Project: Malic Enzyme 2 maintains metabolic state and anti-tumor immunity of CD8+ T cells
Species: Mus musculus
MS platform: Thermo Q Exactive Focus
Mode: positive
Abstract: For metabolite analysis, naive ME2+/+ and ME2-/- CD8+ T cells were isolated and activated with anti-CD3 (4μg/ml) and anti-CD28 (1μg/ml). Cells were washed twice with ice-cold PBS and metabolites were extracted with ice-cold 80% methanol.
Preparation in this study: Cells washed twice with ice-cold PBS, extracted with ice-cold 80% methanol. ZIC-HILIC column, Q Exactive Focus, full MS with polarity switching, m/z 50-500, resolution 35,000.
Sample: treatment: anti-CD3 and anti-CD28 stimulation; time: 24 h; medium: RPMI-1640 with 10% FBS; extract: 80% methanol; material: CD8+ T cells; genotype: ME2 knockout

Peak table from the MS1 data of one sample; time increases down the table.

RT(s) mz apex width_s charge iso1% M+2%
1517 209.153 3.1e5 16 - - -
1517 328.267 3.1e5 22 - - -
1517 244.191 3.0e5 15 - - -
1517 125.107 2.8e5 28 - - -
1517 262.237 2.1e5 13 - - -
1517 198.185 2.0e5 21 - - -
1517 376.297 2.0e5 9 - - -
1517 206.089 1.5e5 310 - - -
1517 211.169 1.5e5 27 - - -
1517 208.169 1.4e5 9 - - -
1517 286.220 1.3e5 32 - - -
1517 207.149 1.2e5 13 - - -
1518 391.284 1.3e6 9 1 26 -
1518 179.118 3.3e5 37 - - -
1518 383.399 2.1e5 12 - - -
1518 173.132 1.4e5 18 - - -
1518 266.173 1.4e5 16 - - -
1518 846.293 1.3e5 12 - - -
1518 193.159 1.3e5 21 - - -
1518 172.170 1.2e5 238 - - -
1519 228.196 1.2e6 37 1 14 -
1519 161.071 9.4e5 26 - - -
1519 250.178 4.6e5 40 - - -
1519 419.315 2.5e5 11 - - -
1519 340.357 1.8e5 11 - - -
1519 359.371 1.7e5 12 - - -
1519 80.049 1.5e6 58 - - -
1519 291.253 3.2e5 38 - - -
1519 357.347 2.8e5 24 - - -
1519 175.086 2.4e5 18 - - -
1519 109.101 1.8e5 86 - - -
1519 441.297 1.7e5 9 - - -
1519 320.256 1.6e5 39 - - -
1519 409.312 1.2e5 13 - - -
1519 136.112 1.2e5 8 - - -
1519 256.227 1.2e5 14 - - -
1520 156.138 4.9e5 38 - - -
1520 366.373 2.1e5 12 - - -
1520 122.096 1.6e5 21 - - -
1520 710.186 1.4e5 34 - - -
1522 358.368 6.4e5 16 - - -
1522 227.200 5.5e5 37 - - -
1522 290.269 4.9e5 25 - - -
1523 176.998 1.2e5 15 - - -
1523 272.258 1.2e5 39 - - -
1524 142.123 2.1e5 37 - - -
1524 276.196 2.0e5 36 - - -
1524 364.342 1.3e5 26 - - -
1524 394.353 1.2e5 27 - - -
1525 169.076 7.0e5 9 - - -
1525 218.211 4.8e5 8 - - -
1525 350.326 2.6e5 36 - - -
1525 341.266 2.5e5 35 - - -
1525 316.188 2.4e5 38 - - -
1525 167.154 2.1e5 12 - - -
1525 311.219 1.4e5 26 - - -
1526 352.306 3.5e5 37 - - -
1526 293.208 1.4e5 7 - - -
1527 847.296 1.2e5 9 - - -
1528 255.232 1.5e5 39 - - -
1528 317.209 1.2e5 5 - - -
1529 182.129 1.4e5 30 - - -
1529 299.258 1.3e5 10 - - -
1529 321.240 2.7e5 10 - - -
1531 98.984 2.9e5 13 - - -
1531 320.288 1.5e5 31 - - -
1532 153.139 1.8e5 8 - - -
1532 210.160 1.3e5 15 - - -
1533 989.358 2.1e5 14 - - -
1533 989.448 2.1e5 9 - - -
1533 548.346 1.4e5 9 - - -
1534 907.162 2.1e5 15 - - -
1534 282.048 1.4e5 15 - - -
1535 275.258 2.2e5 36 - - -
1535 492.324 1.6e5 13 - - -
1535 908.743 1.2e5 7 - - -
1536 468.389 3.5e5 14 1 26 -
1536 907.079 2.5e5 14 - - -
1536 424.363 2.5e5 17 - - -
1536 989.540 2.2e5 12 - - -
1536 460.294 1.8e5 11 - - -
1536 371.163 1.6e5 13 - - -
1536 556.442 1.4e5 24 - - -
1537 283.071 5.4e5 13 - - -
1537 305.053 4.9e5 38 - - -
1537 380.337 3.3e5 34 - - -
1537 837.381 2.3e5 9 - - -
1537 475.297 2.0e5 16 - - -
1537 385.178 1.3e5 8 - - -
1538 335.279 3.8e5 34 - - -
1538 512.416 2.4e5 15 - - -
1538 989.266 1.9e5 6 - - -
1538 504.320 1.8e5 13 - - -
1538 333.300 1.7e5 36 - - -
1538 564.359 1.5e5 11 - - -
1539 907.246 1.9e5 14 - - -
1539 520.333 1.9e5 15 - - -
1539 961.002 1.4e5 7 - - -
1539 501.199 1.3e5 10 - - -
1540 336.311 5.6e5 37 - - -
1540 139.123 2.7e5 18 - - -
1540 363.310 2.6e5 36 - - -
1540 136.062 2.3e5 21 - - -
1540 355.245 1.8e5 37 - - -
1540 350.290 1.7e5 36 - - -
1540 476.307 1.6e5 11 - - -
1540 319.284 6.9e5 36 - - -
1540 268.104 2.7e5 46 - - -
1540 307.045 2.2e5 44 - - -
1540 305.269 1.7e5 34 - - -
1540 432.280 1.6e5 24 - - -
1540 970.985 1.5e5 7 - - -
1540 202.180 1.2e5 34 - - -
1541 308.279 1.8e5 36 - - -
1541 322.295 1.5e5 32 - - -
1541 221.089 1.4e5 30 - - -
1545 181.170 1.2e5 10 - - -
1546 244.263 1.9e5 10 - - -
1547 224.176 1.3e5 12 - - -
1547 708.512 1.2e5 16 - - -
1550 219.174 3.2e5 8 - - -
1551 223.098 1.3e5 10 - - -
1553 209.082 2.2e5 8 - - -
1554 167.154 5.0e5 9 - - -
